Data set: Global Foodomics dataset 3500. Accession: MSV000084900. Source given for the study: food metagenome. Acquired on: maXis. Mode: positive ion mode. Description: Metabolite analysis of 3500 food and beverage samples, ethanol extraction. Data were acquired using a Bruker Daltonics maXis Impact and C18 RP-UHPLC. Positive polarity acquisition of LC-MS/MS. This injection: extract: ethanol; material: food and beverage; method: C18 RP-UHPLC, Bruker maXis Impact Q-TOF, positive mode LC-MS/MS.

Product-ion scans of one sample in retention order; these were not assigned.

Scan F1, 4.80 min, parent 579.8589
86.098(34)|110.074(23)|148.062(26)|169.137(30)|183.153(27)|211.149(20)|261.150(32)|365.200(100)|393.244(22)|478.286(61)

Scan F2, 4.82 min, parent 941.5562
136.078(28)|181.101(18)|292.136(51)|421.181(44)|441.317(19)|730.393(16)|730.968(18)|825.971(16)|826.471(15)|941.556(100)

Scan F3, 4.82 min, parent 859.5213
169.137(54)|197.133(45)|230.119(65)|258.114(81)|441.318(39)|730.967(51)|731.469(50)|850.518(42)|851.018(46)|859.522(100)

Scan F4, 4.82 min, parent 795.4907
199.112(31)|209.096(31)|211.149(34)|227.108(29)|231.175(57)|280.172(47)|326.179(38)|393.258(31)|441.317(40)|795.491(100)

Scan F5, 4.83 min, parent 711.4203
199.112(33)|227.108(53)|229.123(17)|298.182(30)|344.189(100)|397.253(35)|455.274(19)|496.325(35)|583.337(32)|584.339(15)

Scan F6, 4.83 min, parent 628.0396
86.098(29)|136.078(100)|169.137(27)|181.101(56)|183.154(15)|197.132(21)|231.175(41)|275.109(19)|292.135(84)|421.181(43)

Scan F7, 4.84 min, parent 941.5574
136.079(36)|181.101(22)|292.136(60)|421.181(49)|441.317(21)|730.393(18)|730.968(19)|825.971(19)|826.473(16)|941.557(100)

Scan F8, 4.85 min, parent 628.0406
86.099(30)|136.079(100)|169.137(26)|181.101(53)|197.134(18)|231.175(35)|258.114(14)|275.108(16)|292.136(72)|421.181(36)

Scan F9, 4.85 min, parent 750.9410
130.052(37)|147.080(100)|183.154(24)|187.112(21)|211.149(31)|260.166(70)|360.199(27)|470.307(44)|564.817(26)|708.346(34)

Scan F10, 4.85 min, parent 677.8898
150.062(37)|171.153(58)|199.149(100)|227.108(60)|249.132(28)|342.189(31)|455.275(35)|475.232(29)|583.337(66)|584.340(27)

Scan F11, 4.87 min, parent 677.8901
150.062(37)|171.153(61)|199.112(30)|199.148(100)|227.107(65)|249.132(26)|342.189(34)|455.275(35)|475.233(30)|583.337(70)

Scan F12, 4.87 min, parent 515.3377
70.067(12)|110.073(29)|183.153(31)|211.149(15)|251.155(19)|347.191(25)|365.202(100)|366.204(21)|478.288(58)|479.290(17)

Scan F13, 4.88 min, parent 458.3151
110.074(17)|166.065(28)|183.153(23)|211.149(20)|223.161(24)|234.128(23)|251.155(100)|364.242(73)|365.246(20)|376.206(44)

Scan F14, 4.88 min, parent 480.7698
86.099(15)|91.058(12)|119.053(12)|136.079(100)|147.047(13)|169.139(19)|171.118(12)|181.101(34)|292.136(23)|298.183(25)

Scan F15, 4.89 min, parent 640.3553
72.082(12)|86.098(12)|120.084(16)|129.103(12)|136.078(100)|181.101(37)|217.138(17)|226.124(14)|227.107(13)|245.123(13)

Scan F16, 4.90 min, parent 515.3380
70.067(17)|110.074(35)|183.154(30)|211.150(16)|223.161(16)|251.155(20)|347.192(31)|365.202(100)|366.204(24)|478.288(51)

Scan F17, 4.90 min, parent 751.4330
148.064(47)|183.153(61)|187.113(50)|211.149(63)|261.151(100)|360.200(46)|471.293(85)|564.820(50)|565.318(33)|708.348(51)

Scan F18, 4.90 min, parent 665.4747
183.153(58)|211.149(88)|212.153(12)|245.191(15)|324.235(18)|342.247(100)|343.250(19)|421.292(12)|455.333(8)|665.474(57)

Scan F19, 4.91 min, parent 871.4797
120.084(27)|223.160(23)|245.119(36)|251.155(32)|331.169(28)|365.202(44)|428.223(100)|429.226(28)|478.288(27)|583.338(21)

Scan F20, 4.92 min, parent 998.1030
249.166(19)|258.115(29)|277.161(14)|405.224(44)|441.319(22)|534.270(44)|730.971(14)|843.482(15)|882.517(14)|998.104(100)

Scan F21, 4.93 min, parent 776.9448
199.113(43)|227.108(100)|298.184(45)|326.179(58)|397.255(59)|455.277(26)|475.234(82)|496.326(69)|583.338(69)|584.342(25)

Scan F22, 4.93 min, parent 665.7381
86.099(66)|136.079(100)|183.154(71)|211.150(88)|231.176(81)|249.166(95)|258.115(63)|342.247(75)|405.224(74)|534.270(55)

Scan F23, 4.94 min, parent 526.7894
120.084(100)|166.090(32)|169.102(19)|199.114(29)|217.139(44)|219.155(38)|227.107(49)|245.134(38)|247.150(31)|471.234(22)

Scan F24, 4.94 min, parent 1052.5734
227.108(28)|245.125(20)|326.179(35)|491.263(100)|492.265(25)|562.317(17)|735.390(81)|736.394(35)|806.429(24)|1052.572(57)

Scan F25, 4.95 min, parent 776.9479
136.079(42)|199.114(44)|227.109(100)|298.185(42)|326.181(50)|397.256(56)|455.280(29)|475.236(67)|496.328(60)|583.341(68)

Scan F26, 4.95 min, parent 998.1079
136.079(29)|245.121(44)|249.167(29)|258.116(44)|277.164(23)|405.225(60)|441.320(32)|534.272(63)|843.484(19)|998.106(100)

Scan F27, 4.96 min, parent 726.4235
169.139(34)|173.133(40)|197.133(55)|227.109(100)|296.206(75)|326.180(47)|395.276(35)|455.281(40)|475.236(59)|583.339(53)

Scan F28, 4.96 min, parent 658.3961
70.068(14)|120.084(16)|183.155(15)|217.140(17)|245.121(100)|246.126(18)|342.191(34)|455.281(27)|583.339(31)|584.340(16)

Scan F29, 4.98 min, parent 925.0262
120.085(39)|323.182(46)|365.205(98)|392.205(73)|395.240(23)|410.216(39)|478.293(69)|491.276(33)|640.386(100)|641.389(37)

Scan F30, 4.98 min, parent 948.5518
227.109(57)|326.182(42)|444.259(26)|475.237(100)|476.241(27)|583.343(67)|739.460(25)|820.518(22)|838.529(85)|839.531(36)

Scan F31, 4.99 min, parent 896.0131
120.084(26)|251.158(100)|323.182(38)|364.246(90)|392.205(53)|395.240(17)|410.215(33)|491.275(21)|640.387(57)|641.388(18)

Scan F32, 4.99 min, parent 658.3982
120.084(22)|211.152(18)|217.140(20)|245.120(100)|314.198(17)|342.193(37)|427.283(19)|455.279(24)|583.339(31)|584.344(15)

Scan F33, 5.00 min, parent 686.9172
183.155(79)|187.114(80)|211.151(64)|215.109(30)|245.194(25)|342.250(100)|458.202(25)|564.823(26)|565.324(21)|571.292(20)

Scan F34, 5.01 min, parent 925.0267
120.085(34)|323.182(45)|365.205(98)|392.206(74)|410.217(40)|478.293(67)|491.277(32)|526.288(23)|640.387(100)|641.390(35)

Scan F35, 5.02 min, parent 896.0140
120.084(33)|251.159(100)|323.182(38)|364.246(97)|392.206(58)|395.241(20)|410.218(28)|491.277(21)|640.387(60)|641.389(23)

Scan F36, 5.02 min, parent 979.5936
226.126(40)|323.181(42)|342.192(30)|527.299(100)|528.301(27)|583.343(79)|584.348(29)|640.386(41)|698.410(79)|699.414(33)

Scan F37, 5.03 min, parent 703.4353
86.099(69)|136.079(100)|181.102(27)|199.186(80)|227.181(76)|231.176(80)|258.115(35)|292.137(83)|421.184(50)|647.356(46)

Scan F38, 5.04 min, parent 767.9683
199.113(34)|227.109(100)|298.185(32)|326.181(57)|397.257(51)|455.278(30)|457.279(72)|496.326(58)|583.341(62)|584.344(25)

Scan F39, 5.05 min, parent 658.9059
183.154(27)|188.076(88)|205.104(71)|211.150(60)|223.163(23)|251.157(100)|292.137(70)|364.244(83)|376.207(31)|574.385(78)

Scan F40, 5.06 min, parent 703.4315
86.099(84)|136.078(100)|181.102(37)|199.186(58)|211.149(31)|227.180(80)|231.175(67)|292.137(83)|421.182(41)|647.351(43)

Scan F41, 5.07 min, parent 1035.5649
120.083(28)|323.178(55)|344.190(59)|392.201(82)|395.237(21)|410.212(47)|491.272(38)|526.281(24)|640.379(100)|641.383(32)

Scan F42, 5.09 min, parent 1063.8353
120.083(22)|244.135(28)|323.178(35)|341.189(69)|392.200(56)|395.235(22)|410.211(35)|491.272(33)|640.379(100)|641.383(33)

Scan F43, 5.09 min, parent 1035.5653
120.083(33)|323.178(63)|344.189(96)|392.201(89)|410.213(50)|491.272(39)|583.336(33)|640.379(100)|641.383(37)|926.518(28)

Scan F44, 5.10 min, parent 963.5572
86.098(68)|120.083(78)|136.078(98)|169.137(79)|197.133(81)|231.175(100)|258.114(56)|292.136(57)|475.232(74)|640.381(56)

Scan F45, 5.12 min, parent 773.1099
200.143(100)|227.107(64)|228.140(40)|249.132(33)|342.189(34)|455.275(43)|475.232(47)|583.337(96)|584.339(38)|638.364(41)

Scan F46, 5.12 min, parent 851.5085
169.137(78)|183.153(33)|211.148(36)|231.176(70)|338.141(63)|409.218(61)|437.212(100)|438.213(25)|441.317(45)|550.297(40)

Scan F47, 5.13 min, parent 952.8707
227.107(70)|326.179(40)|340.168(35)|453.256(42)|455.274(29)|475.231(100)|583.336(89)|584.338(32)|638.363(34)|767.422(75)

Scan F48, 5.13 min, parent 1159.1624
227.107(29)|326.178(29)|475.232(100)|476.234(22)|583.336(39)|865.494(14)|1032.632(17)|1057.560(67)|1058.563(38)|1059.564(13)

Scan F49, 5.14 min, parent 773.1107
200.144(96)|227.107(60)|228.139(32)|326.178(33)|342.188(37)|455.274(40)|475.231(44)|583.337(100)|584.338(35)|638.364(44)

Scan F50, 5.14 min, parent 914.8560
227.107(58)|326.178(43)|340.168(37)|453.255(49)|455.273(30)|475.232(100)|583.336(90)|584.339(31)|638.365(31)|653.376(80)

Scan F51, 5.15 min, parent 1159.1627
227.108(29)|326.178(30)|475.232(100)|476.236(23)|583.336(38)|638.365(15)|1032.632(19)|1057.562(62)|1058.564(36)|1059.566(14)

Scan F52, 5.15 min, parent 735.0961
150.061(44)|199.112(30)|211.149(27)|227.107(59)|249.132(34)|342.189(48)|455.275(45)|475.232(34)|583.335(100)|584.339(33)

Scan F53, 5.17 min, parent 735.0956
150.061(38)|199.112(27)|227.107(60)|245.134(26)|249.133(32)|342.188(46)|455.275(45)|475.233(30)|583.336(100)|584.337(38)

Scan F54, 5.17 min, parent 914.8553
227.108(73)|326.178(53)|340.169(38)|453.255(55)|475.231(100)|583.336(95)|584.341(30)|638.361(33)|653.376(75)|654.377(32)

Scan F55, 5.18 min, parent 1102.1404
227.108(35)|326.178(35)|455.276(12)|475.232(100)|476.236(25)|583.336(38)|584.337(14)|751.450(12)|1057.560(42)|1058.562(22)

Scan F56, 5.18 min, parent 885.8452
120.083(38)|197.132(29)|227.107(61)|249.130(29)|326.176(53)|455.274(36)|475.232(79)|566.341(82)|583.334(100)|584.340(34)

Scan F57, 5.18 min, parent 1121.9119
120.083(41)|197.133(41)|323.179(46)|392.202(53)|410.214(40)|475.232(52)|583.336(51)|640.378(100)|641.380(38)|730.969(40)

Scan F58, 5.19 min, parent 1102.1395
227.107(38)|326.178(36)|455.275(11)|475.232(100)|476.235(22)|583.336(40)|584.339(15)|751.450(12)|1057.560(37)|1058.565(22)

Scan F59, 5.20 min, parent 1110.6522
227.108(33)|326.177(32)|455.273(10)|475.231(100)|476.235(23)|583.335(35)|584.338(11)|751.451(12)|1057.563(37)|1058.564(21)

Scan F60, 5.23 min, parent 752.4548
86.098(36)|120.083(25)|136.079(24)|183.153(18)|231.176(54)|233.169(59)|261.165(100)|292.136(26)|374.252(43)|421.181(16)

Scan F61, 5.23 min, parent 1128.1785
233.170(20)|261.165(57)|292.135(15)|374.252(51)|421.181(16)|441.317(30)|665.380(21)|794.425(46)|795.428(21)|1128.179(100)

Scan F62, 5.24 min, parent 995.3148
213.164(31)|227.107(65)|296.204(31)|326.178(52)|342.187(37)|455.274(37)|475.233(89)|583.337(100)|584.339(33)|638.362(46)

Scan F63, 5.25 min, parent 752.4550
86.098(40)|120.083(27)|136.078(26)|231.176(54)|233.171(67)|261.165(100)|262.171(20)|292.135(23)|374.252(40)|421.183(19)

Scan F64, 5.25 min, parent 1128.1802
233.171(24)|261.166(74)|292.135(24)|374.252(74)|441.315(44)|537.318(23)|665.380(21)|794.425(65)|795.426(28)|1128.179(100)

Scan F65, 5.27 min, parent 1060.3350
120.083(50)|219.139(34)|323.179(50)|392.201(100)|395.240(31)|410.213(57)|491.272(62)|509.286(28)|673.352(28)|840.503(51)

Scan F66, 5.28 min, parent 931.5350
86.098(50)|120.083(84)|136.079(64)|143.121(71)|169.137(51)|171.116(44)|231.175(100)|233.134(69)|261.129(45)|649.336(66)

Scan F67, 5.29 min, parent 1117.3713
120.084(22)|215.145(15)|323.178(33)|392.201(46)|410.215(30)|491.273(33)|509.282(14)|640.379(100)|641.383(40)|673.353(13)

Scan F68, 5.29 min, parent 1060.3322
120.083(45)|219.139(39)|323.180(51)|392.201(100)|410.211(68)|491.273(61)|526.277(30)|673.351(31)|840.498(51)|909.163(35)

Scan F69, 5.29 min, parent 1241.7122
245.118(100)|441.318(18)|583.337(54)|584.337(21)|638.364(19)|827.449(36)|828.451(22)|864.471(19)|1032.631(17)|1131.604(18)

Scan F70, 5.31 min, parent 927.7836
120.084(22)|136.078(13)|245.119(100)|340.170(24)|342.190(16)|455.274(14)|583.335(37)|584.341(14)|638.359(13)|827.450(18)

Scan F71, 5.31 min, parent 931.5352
120.083(16)|136.079(14)|226.122(12)|245.119(100)|246.121(14)|340.170(14)|455.275(14)|583.336(30)|638.363(13)|827.447(21)

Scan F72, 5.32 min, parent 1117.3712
120.083(22)|323.179(41)|360.200(23)|392.199(53)|410.211(28)|475.232(24)|491.273(38)|583.339(24)|640.379(100)|641.380(37)

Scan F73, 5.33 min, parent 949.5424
120.083(23)|187.148(15)|201.127(23)|226.124(18)|245.118(100)|300.197(24)|340.169(22)|455.275(17)|583.338(44)|827.447(22)

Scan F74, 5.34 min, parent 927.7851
120.083(40)|226.124(23)|245.119(100)|340.170(35)|342.187(22)|344.189(20)|453.255(22)|455.276(23)|583.336(54)|584.338(20)

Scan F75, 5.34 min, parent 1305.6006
441.315(36)|730.969(51)|731.469(51)|821.434(45)|908.826(68)|909.160(100)|909.495(71)|909.829(58)|1133.608(39)|1151.718(51)

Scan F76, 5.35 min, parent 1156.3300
227.108(39)|326.178(36)|455.274(28)|475.232(100)|583.338(96)|584.338(29)|638.363(42)|698.403(29)|1032.631(35)|1057.564(29)

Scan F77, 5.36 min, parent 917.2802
120.083(100)|136.078(47)|187.111(72)|226.123(51)|231.175(30)|278.156(33)|300.198(31)|455.274(33)|583.335(52)|698.399(42)

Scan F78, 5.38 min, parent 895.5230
116.073(64)|226.124(80)|227.108(73)|340.170(92)|342.189(80)|455.275(73)|583.335(100)|584.338(45)|638.365(58)|698.401(80)

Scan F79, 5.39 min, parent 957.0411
226.124(32)|227.108(73)|326.179(51)|340.168(63)|453.255(30)|455.276(37)|475.232(100)|583.335(93)|584.338(34)|638.362(38)

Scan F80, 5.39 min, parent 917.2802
120.083(100)|136.078(37)|187.112(74)|226.123(38)|231.175(32)|278.155(31)|296.167(26)|583.335(26)|698.400(26)|821.432(26)

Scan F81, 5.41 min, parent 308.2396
79.057(4)|81.047(11)|82.055(8)|83.045(3)|83.063(9)|93.048(5)|95.062(46)|110.074(31)|128.084(100)|308.239(7)

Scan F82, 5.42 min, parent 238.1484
109.067(10)|119.089(6)|136.115(23)|137.098(5)|148.079(20)|149.086(3)|150.132(6)|178.127(100)|179.128(10)|238.149(11)

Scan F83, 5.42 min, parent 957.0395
226.124(36)|227.107(86)|249.132(41)|326.178(64)|340.170(74)|455.274(39)|475.233(100)|583.337(99)|584.337(39)|638.361(37)

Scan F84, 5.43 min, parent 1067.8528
227.108(40)|300.198(67)|326.178(48)|340.169(70)|453.255(60)|583.336(100)|638.364(50)|968.544(51)|1032.631(84)|1033.633(51)

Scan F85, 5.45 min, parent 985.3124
227.108(64)|249.132(26)|326.177(41)|340.169(51)|453.255(36)|455.274(31)|475.232(100)|583.337(89)|584.339(29)|638.363(39)

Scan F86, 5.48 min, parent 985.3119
227.108(81)|249.131(36)|326.179(47)|340.169(54)|453.254(40)|455.275(35)|475.232(100)|583.336(93)|584.340(30)|638.362(40)

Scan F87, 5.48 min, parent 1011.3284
201.128(45)|227.107(73)|300.198(74)|326.178(55)|340.169(58)|453.257(39)|475.232(100)|583.337(90)|584.339(40)|638.365(37)

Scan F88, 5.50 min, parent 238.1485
109.067(8)|119.088(5)|136.115(26)|137.098(4)|148.079(19)|149.084(5)|150.132(6)|178.126(100)|179.129(8)|238.148(11)

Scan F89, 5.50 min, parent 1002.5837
201.127(39)|227.107(76)|300.199(66)|326.178(55)|340.170(57)|453.255(39)|457.275(90)|583.336(100)|584.340(42)|638.367(40)

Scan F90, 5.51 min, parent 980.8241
227.107(79)|326.179(53)|340.169(59)|342.190(29)|453.254(45)|455.274(34)|457.277(100)|583.336(83)|584.341(32)|620.355(31)

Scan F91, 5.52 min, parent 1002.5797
201.128(34)|227.107(79)|300.198(66)|326.178(53)|340.169(60)|453.255(35)|455.274(40)|457.275(100)|583.337(97)|638.363(44)

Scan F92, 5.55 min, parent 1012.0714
120.084(100)|136.079(49)|169.137(42)|226.124(49)|227.107(49)|231.175(49)|300.196(46)|340.169(42)|583.335(44)|821.435(41)

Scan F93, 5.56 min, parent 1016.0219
120.083(100)|136.078(62)|169.137(38)|211.148(30)|226.124(31)|231.175(40)|278.154(40)|395.238(38)|821.432(33)|909.160(31)

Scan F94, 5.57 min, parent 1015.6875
120.083(100)|136.079(41)|169.137(34)|187.111(32)|197.131(25)|226.125(34)|231.177(33)|278.156(38)|395.237(26)|821.430(28)

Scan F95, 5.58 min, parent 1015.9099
120.083(100)|136.079(43)|169.139(29)|187.111(29)|197.134(28)|231.176(47)|278.155(35)|292.136(28)|395.236(31)|821.432(28)

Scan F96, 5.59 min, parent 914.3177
120.083(100)|136.079(48)|169.135(30)|183.153(28)|187.112(63)|197.129(24)|226.121(29)|231.177(30)|278.155(27)|292.135(24)

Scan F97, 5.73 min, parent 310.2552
81.047(7)|82.054(9)|83.062(11)|93.046(9)|95.063(44)|96.068(7)|110.074(36)|128.084(100)|129.087(3)|310.251(7)

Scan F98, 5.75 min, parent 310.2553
81.047(17)|82.055(6)|83.063(8)|95.062(26)|110.072(18)|128.085(100)|129.079(6)|310.252(5)

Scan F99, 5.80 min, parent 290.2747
88.078(10)|118.088(13)|242.253(100)|243.255(11)|272.266(9)|273.193(7)|290.274(42)

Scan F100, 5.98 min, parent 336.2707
81.047(9)|82.055(5)|83.062(7)|95.062(43)|96.062(4)|110.074(31)|128.084(100)|129.089(4)|336.270(10)
